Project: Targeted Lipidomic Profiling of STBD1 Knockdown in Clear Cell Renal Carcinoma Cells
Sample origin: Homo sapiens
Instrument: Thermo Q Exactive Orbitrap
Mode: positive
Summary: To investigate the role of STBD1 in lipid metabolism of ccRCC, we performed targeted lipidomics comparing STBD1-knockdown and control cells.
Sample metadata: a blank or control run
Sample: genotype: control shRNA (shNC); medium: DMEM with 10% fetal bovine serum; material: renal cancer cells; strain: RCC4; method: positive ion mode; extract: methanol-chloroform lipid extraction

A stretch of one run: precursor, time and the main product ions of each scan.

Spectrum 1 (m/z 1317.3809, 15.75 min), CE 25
97.4836	999
110.0747	899
536.8868	895
120.5342	883
359.2445	806
192.6016	789

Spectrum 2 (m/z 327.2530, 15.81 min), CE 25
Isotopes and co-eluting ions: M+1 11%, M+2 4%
327.2524	999
127.1119	898
89.0600	782
109.1016	470
95.0859	405
133.0859	323
312.1161	291
217.9906	276
97.1018	231

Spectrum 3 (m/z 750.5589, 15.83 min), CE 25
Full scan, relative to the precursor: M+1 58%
88.1127	999
564.6045	42
343.9839	39
600.7953	39
167.1216	36
234.7630	34

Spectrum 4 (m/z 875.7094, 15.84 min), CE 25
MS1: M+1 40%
875.7103	999
619.4677	46
580.6750	45
580.5803	44
571.4698	39
625.5204	37
647.5057	33
545.4545	32
221.0058	27
593.4544	25
184.0743	25
523.4712	25
80.0858	23
211.1485	22

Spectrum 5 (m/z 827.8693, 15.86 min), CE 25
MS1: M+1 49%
827.8750	999
306.2794	276
522.5963	273
91.9855	51
91.9802	37
230.1167	28
411.1204	22
442.4777	21

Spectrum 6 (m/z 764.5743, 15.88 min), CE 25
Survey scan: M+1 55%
102.1283	999
500.3975	18
548.6085	14
176.8896	12
300.7525	11

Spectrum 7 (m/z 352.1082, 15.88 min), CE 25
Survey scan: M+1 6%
102.1283	999
314.3594	40
236.8003	37
241.2950	37
75.0367	33

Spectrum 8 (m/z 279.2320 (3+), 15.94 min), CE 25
279.2317	999
80.9486	412
95.0860	191
261.2213	185
149.0234	167
243.2106	153
81.0705	141
121.1014	113
97.4830	105
141.1281	94
127.1121	90
109.1012	86
799.1926	84
123.1168	80

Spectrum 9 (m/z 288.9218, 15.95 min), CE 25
90.9773	999
220.9347	430
97.4800	63
266.4423	55
190.7113	47
158.7587	42
104.2187	41
125.5613	40
142.3051	39

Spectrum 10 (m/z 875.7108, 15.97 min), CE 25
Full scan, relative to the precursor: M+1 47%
875.7094	999
619.4692	126
573.4883	72
184.0738	50
767.1346	49
428.4861	42
325.2114	42
349.9106	41
597.4863	39
591.4394	38

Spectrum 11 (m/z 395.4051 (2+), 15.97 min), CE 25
395.4066	999
386.8911	844
387.3947	421
337.8492	149
97.4803	98
778.4134	93
274.5216	76
92.3495	75
116.1882	73
117.8796	71
78.9658	69

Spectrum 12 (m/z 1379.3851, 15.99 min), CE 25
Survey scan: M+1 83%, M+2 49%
97.4822	999
230.1662	187
318.2025	116
402.5338	114
173.8502	102
126.4839	100
78.4999	98
79.4352	94
87.1481	91

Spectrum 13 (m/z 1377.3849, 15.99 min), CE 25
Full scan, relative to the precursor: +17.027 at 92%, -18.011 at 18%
230.2149	999
1187.8555	925
194.9617	861
307.2651	820
1108.3287	817
638.4241	815

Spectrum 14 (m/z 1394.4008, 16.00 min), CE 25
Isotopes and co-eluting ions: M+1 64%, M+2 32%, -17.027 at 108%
1387.7035	999
1179.5461	934
321.0039	850
368.7496	842
275.1355	829
359.1238	791
349.0259	772
78.9394	707

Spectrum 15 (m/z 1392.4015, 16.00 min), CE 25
230.2003	999
829.2542	833
111.0240	682
120.9577	653

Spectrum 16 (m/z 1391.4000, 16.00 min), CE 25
580.5917	999
580.6746	316
1289.6271	292
392.8073	287
95.0803	279
507.7562	277
139.8150	270
285.1923	257
881.6937	251
174.9398	250

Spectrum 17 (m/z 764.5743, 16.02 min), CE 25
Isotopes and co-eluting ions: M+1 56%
102.1283	999
667.7777	12
763.0286	12
110.0493	10
186.7929	10

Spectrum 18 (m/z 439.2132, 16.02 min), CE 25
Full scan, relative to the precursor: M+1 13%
102.1283	999
88.1128	353
97.4841	51
78.5743	36
140.6026	35
77.6386	35
89.0689	32

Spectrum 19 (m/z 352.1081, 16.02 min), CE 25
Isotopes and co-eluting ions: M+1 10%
102.1283	999
98.9229	35
163.9066	33
173.0833	32

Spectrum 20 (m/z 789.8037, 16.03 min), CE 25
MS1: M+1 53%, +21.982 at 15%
789.8038	999
207.1604	153
565.6422	125
208.1448	91
123.0921	79
225.1717	65
715.7195	59
184.0736	41
268.2135	40
522.5970	36
548.6109	34
194.1292	30
644.3344	21
356.3864	21

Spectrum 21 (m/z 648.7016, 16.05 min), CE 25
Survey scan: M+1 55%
284.2949	999
85.1019	242
648.7001	64
347.9625	38
98.8669	33

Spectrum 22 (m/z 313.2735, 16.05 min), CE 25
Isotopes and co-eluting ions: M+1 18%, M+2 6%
313.2728	999
271.2272	619
95.0860	515
109.1017	374
303.3500	264
81.0706	233
83.8717	208

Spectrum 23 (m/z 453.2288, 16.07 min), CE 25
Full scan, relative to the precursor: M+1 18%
102.1283	999
97.4797	52
376.4687	19
407.7054	16
128.7886	16
112.4700	15

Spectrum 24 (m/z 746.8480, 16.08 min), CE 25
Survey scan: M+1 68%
746.8477	999
184.0739	71
82.9833	56
583.2590	20
560.0747	19
89.0608	17
101.9086	17

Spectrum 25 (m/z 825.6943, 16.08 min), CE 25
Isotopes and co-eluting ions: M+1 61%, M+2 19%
825.6932	999
580.5709	115
125.8713	62
92.0868	55
135.8247	53
247.7592	50

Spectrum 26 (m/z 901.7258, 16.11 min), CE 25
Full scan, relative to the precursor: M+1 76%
901.7262	999
645.4835	118
573.4886	75
184.0750	56
551.5086	50
623.5049	38
351.2339	33
109.1023	27
867.2437	24
514.5657	24
500.4366	24
83.0007	23
95.0863	23
184.0453	21

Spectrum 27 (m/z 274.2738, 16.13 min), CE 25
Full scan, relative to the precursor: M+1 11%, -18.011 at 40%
274.2741	999
253.9142	21
104.8592	16

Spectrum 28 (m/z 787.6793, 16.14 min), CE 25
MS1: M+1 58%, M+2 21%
787.6769	999
184.0735	164
659.0690	69
102.1279	57
168.0019	55

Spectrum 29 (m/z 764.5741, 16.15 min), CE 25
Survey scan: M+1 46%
102.1283	999
713.1218	14
100.8798	14
114.9017	11

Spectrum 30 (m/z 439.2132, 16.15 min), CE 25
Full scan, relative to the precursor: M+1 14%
102.1283	999
88.1127	306
83.0163	54
195.9372	51

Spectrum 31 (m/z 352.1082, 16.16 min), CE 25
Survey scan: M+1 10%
102.1282	999
230.1321	54
279.2795	42
158.2027	42

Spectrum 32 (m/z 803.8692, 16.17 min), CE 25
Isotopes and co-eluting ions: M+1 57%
803.8691	999
282.2792	314
522.5975	237
548.6138	7

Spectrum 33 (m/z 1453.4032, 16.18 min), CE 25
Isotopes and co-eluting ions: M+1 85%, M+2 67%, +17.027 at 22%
274.9689	999
603.5355	346
877.4979	203
355.1121	192
265.2181	174
1355.9854	170
547.9509	156

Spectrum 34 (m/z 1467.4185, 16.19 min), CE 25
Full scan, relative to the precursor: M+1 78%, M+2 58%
274.9698	999
251.9216	675
1112.4365	660
1406.3304	657
1205.9111	606
271.3096	601
881.2531	597
114.9800	525
153.8232	461

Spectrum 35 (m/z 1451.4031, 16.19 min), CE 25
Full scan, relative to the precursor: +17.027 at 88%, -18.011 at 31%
274.9689	999
580.5657	899
580.6541	827
278.9401	657
578.5234	481
873.4546	476
136.8498	408
273.9852	405
180.9055	373

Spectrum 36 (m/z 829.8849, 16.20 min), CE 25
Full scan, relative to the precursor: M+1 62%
829.8849	999
308.2949	318
522.5978	229
570.5480	16
522.5168	7
119.0129	7
119.0041	6
523.4728	6
520.5853	5

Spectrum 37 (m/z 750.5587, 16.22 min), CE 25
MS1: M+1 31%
88.1127	999
580.6630	42
580.5855	40
87.0156	31
468.4888	29
83.0910	28
173.0631	26
185.1324	25
172.8805	23

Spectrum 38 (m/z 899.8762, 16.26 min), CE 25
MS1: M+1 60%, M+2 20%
88.1127	999
578.5231	39
577.5187	24
95.0861	18
626.5215	16
81.0707	15
203.1795	15
83.0861	12
600.5090	11

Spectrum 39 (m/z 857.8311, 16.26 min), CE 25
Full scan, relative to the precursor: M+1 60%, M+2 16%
828.2587	999
409.5027	961
692.7126	900
480.6986	825
269.8653	747

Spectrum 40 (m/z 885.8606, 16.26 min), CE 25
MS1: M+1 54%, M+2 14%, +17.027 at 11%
827.6963	999
80.9486	869
89.0014	492
495.8286	461
267.8351	425

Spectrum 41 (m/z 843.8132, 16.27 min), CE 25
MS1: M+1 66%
570.5481	999
523.4736	299
553.7211	210
638.8885	204
599.1105	195
460.3483	187

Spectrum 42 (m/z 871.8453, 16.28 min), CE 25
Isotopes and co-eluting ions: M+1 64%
705.5775	999
392.8030	963
76.1065	938
465.4784	886
115.0873	880

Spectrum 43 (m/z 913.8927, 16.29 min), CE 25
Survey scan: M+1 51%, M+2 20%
102.1283	999
85.1018	97
97.4844	12

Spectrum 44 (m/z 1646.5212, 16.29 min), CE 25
835.7575	999
834.7541	955
592.5297	138
570.5474	89
593.5327	77
92.8624	53
92.7509	50
571.5520	49
545.4537	38
836.7592	31
523.4720	28
833.7513	26
546.4579	23
92.8558	15

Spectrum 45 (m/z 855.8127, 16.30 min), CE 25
573.4756	999
95.0813	846
551.4973	716
572.4793	692
601.5077	677
95.0863	643
599.4933	517
95.0763	514
502.8061	487
677.2699	485
834.8845	481
98.9070	467
229.8263	451
169.1139	448

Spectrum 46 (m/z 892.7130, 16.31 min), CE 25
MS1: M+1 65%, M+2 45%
80.9486	999
834.7542	838
88.1128	277
592.5283	85
570.5432	40
545.4557	22
523.4681	11
834.9058	10
607.9371	10

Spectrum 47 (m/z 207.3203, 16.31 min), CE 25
97.4840	999
189.1640	273
189.1275	260
104.1071	251
204.1364	220
148.1151	217
145.0958	216
163.0442	209
153.8704	202
123.8404	201
167.1763	194
94.2235	189
154.9565	188

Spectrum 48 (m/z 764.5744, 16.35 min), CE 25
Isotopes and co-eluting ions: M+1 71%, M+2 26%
102.1283	999
476.3793	12
280.2641	12
206.8049	12
135.9551	11

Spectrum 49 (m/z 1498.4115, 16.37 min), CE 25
239.0950	999
299.0616	978
355.0701	869
359.0284	680
225.0430	607
167.0556	486
429.0885	390
91.0580	351
285.0100	235
221.0843	199
415.0369	185
295.1024	165
149.0450	161
281.0511	106

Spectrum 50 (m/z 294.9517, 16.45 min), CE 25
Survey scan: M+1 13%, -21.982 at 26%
294.9518	999
277.2148	273
228.1982	218
217.9003	176
81.0014	167

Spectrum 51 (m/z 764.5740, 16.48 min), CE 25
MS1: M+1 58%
102.1283	999
559.5997	18
475.0109	15
171.1912	15
359.4007	14
163.1447	14

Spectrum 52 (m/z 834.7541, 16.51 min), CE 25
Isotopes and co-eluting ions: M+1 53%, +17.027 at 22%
834.7479	999
592.5287	164
570.5467	92
523.6034	55
311.3135	47
545.4530	46
310.3090	33
437.0246	32
116.0503	31
231.8600	30
99.9711	29
523.4772	29
789.6327	28
524.6040	27

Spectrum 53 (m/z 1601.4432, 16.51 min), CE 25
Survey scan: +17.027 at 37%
580.4236	999
580.3290	761
883.8175	506
130.2012	471
139.0804	466
262.8460	425
134.8336	419
161.6922	416
192.3012	410
79.1392	405
462.5839	396
182.6935	380

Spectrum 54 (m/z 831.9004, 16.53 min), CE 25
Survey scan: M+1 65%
831.9004	999
310.3103	261
522.5975	207

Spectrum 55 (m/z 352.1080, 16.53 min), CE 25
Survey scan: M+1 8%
102.1282	999
292.2946	17
128.0584	15

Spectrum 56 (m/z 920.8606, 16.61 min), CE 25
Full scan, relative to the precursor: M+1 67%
88.1128	999
766.8401	10

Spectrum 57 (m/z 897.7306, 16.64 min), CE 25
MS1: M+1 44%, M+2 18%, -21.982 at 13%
829.7281	999
897.7256	805
88.1126	320
663.7490	196
648.9694	188
876.0209	184
146.9770	169
365.3451	165
305.6848	162
83.9583	134

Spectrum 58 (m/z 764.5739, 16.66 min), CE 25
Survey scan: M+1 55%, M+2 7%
102.1283	999
97.4805	66
208.9117	15
184.4708	14
396.6265	14
268.6053	13

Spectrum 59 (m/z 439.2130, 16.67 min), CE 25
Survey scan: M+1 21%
102.1283	999
88.1128	276
97.9797	38
429.0481	36

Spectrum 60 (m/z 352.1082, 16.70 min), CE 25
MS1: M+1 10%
102.1283	999
317.9168	36
269.8775	34
165.1518	33
167.1217	31
119.8496	31
263.7771	30

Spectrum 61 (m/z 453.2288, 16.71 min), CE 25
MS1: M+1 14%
102.1283	999
347.2051	17
386.3450	15
230.1164	15
432.3016	13
147.8716	13
89.9040	12

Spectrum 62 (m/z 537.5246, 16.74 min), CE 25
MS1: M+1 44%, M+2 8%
85.1019	999
537.5223	525
95.0862	157
99.1176	120
109.1016	81
83.0863	78
81.0706	77
113.1327	63
97.1020	60
111.1172	54
164.1418	53
473.8948	53
215.7638	51
217.9135	44

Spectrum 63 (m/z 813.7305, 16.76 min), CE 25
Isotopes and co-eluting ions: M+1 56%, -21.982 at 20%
813.7304	999
85.1020	17
537.5273	12
184.0741	11
432.2350	11
92.9186	10
505.3988	9
462.1410	8

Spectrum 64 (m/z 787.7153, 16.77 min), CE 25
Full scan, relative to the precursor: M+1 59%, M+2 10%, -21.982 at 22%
787.7156	999
184.0738	94
438.7520	36
463.2159	35
86.9669	34
610.3076	34
400.7266	33
136.0955	31

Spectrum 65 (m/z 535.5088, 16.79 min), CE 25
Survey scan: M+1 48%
85.1018	999
535.5090	705
225.0939	213
497.7802	185
97.1018	179

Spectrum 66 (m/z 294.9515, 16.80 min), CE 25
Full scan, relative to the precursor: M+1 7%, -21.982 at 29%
294.9522	999
277.2159	195
285.0823	107
155.9839	99
151.9090	92
229.8609	89

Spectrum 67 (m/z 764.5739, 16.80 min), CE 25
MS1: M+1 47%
102.1283	999
575.8052	22
126.8602	16

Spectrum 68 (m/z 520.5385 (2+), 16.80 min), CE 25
520.5374	999
512.0267	741
499.0156	395
512.5242	210
282.3156	179
499.5188	173
758.7538	124
97.4801	80
337.8504	70
778.0119	67
535.1173	65
132.3961	64
457.6115	64
77.0419	61

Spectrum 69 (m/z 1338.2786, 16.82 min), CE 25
680.6337	999
312.2891	252
681.6344	37
679.6274	31
369.3513	25
311.2841	12
161.1325	11
170.1622	10

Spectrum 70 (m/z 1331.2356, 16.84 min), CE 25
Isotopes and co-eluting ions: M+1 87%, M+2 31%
673.5894	999
680.6313	780
305.2443	269
312.2890	182
369.3550	62
900.1279	57
1120.2289	54
1105.6970	52

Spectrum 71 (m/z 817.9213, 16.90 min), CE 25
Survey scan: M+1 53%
817.9218	999
548.6135	870
522.5983	307
296.3317	184
90.8806	49
90.8745	18
570.0858	11
416.6882	11
600.4919	11
733.1125	11
605.3346	10
95.9408	10

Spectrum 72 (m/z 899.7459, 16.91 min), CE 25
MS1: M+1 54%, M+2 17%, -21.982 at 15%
899.7593	999
476.9681	169
591.1080	167
184.0720	158
242.2348	157
338.3262	143

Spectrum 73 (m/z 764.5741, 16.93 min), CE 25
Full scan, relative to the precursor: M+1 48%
102.1282	999
97.4794	30
83.5466	15
136.2175	13
191.3957	13
79.5105	12
78.9837	11
91.1026	11

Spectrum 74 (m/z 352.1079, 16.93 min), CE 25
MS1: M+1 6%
102.1283	999
97.4837	163
75.0147	33

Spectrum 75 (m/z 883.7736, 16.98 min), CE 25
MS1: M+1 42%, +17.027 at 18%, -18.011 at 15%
883.7709	999
815.7493	120
599.5036	83
328.3241	37
627.5360	32
648.7404	32
843.4531	31
83.9887	30
95.0864	26
79.1105	23

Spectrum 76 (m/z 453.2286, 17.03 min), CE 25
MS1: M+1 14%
102.1283	999
97.4791	36
97.4857	28
158.4868	13
249.3851	12
191.6914	11
344.2594	11
101.4934	11
135.6504	11

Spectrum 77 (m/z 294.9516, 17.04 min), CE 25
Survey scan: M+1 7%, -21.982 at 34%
294.9521	999
277.2164	370
158.9633	176
238.7916	170
95.0859	164
185.0945	156
207.2178	154
127.9467	153

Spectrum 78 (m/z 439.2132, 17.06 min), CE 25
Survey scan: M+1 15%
102.1283	999
88.1127	400
89.0607	42
375.0811	32

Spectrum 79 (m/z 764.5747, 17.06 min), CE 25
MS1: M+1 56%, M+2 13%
102.1283	999
97.4792	21
97.4846	20
148.5811	12
290.5336	12
103.8693	10

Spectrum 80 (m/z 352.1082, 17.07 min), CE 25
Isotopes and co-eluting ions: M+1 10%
102.1283	999
195.1460	29
85.0147	27
180.1765	25

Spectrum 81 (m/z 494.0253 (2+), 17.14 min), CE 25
282.3153	999
472.5043	833
705.7325	570
327.3718	360
473.0055	276
565.6382	260
660.6724	214
353.3707	207
141.1022	187
485.5136	163
494.0245	151
706.7335	138
662.6885	136
97.4844	112

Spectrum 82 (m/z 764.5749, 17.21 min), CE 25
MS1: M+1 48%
102.1282	999
447.3720	13
149.9734	12
176.9815	11
280.9332	10
81.0701	10

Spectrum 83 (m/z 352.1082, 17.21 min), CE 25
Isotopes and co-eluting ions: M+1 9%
102.1283	999
122.0907	16
176.1072	16
78.9855	16
233.2554	14

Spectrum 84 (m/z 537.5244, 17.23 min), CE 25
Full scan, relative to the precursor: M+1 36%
85.1019	999
537.5229	618
99.1173	114
113.1328	82
83.0861	79
95.0860	73
127.1478	52
239.2368	51
97.1015	44
109.1018	39
81.0706	33
111.1174	21
169.1952	19

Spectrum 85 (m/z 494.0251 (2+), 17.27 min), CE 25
282.3157	999
472.5051	880
705.7351	484
473.0051	470
327.3730	354
97.4825	336
660.6744	241
353.3716	194
565.6375	177
331.8499	129
141.1021	128
494.0238	127
485.5118	123
184.1448	122

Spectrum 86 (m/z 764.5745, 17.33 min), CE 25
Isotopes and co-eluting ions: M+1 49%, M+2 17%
102.1283	999
752.3156	12
749.4039	11
673.9590	11
428.0790	11
528.2016	10
453.4006	10
247.8313	10

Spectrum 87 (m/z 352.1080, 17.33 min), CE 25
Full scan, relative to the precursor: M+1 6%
102.1283	999
265.7481	34
257.0923	31
88.0274	28
90.9937	28

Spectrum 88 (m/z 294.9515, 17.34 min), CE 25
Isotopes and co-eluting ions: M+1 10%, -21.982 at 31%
294.9529	999
277.2154	223
195.0850	199

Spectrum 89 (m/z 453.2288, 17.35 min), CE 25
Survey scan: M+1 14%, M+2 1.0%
102.1283	999
97.4820	45
102.4030	11
264.2081	10

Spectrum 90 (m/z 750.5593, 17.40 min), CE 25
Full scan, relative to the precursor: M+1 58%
88.1127	999
580.5693	84
554.6512	32
141.9948	25
103.8664	25

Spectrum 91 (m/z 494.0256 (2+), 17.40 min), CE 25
282.3160	999
472.5054	750
705.7340	490
473.0077	317
327.3741	300
494.0214	226
353.3712	196
660.6700	195
565.6404	186
184.1443	170
331.8493	153
141.1023	143
662.6922	118
456.9811	106
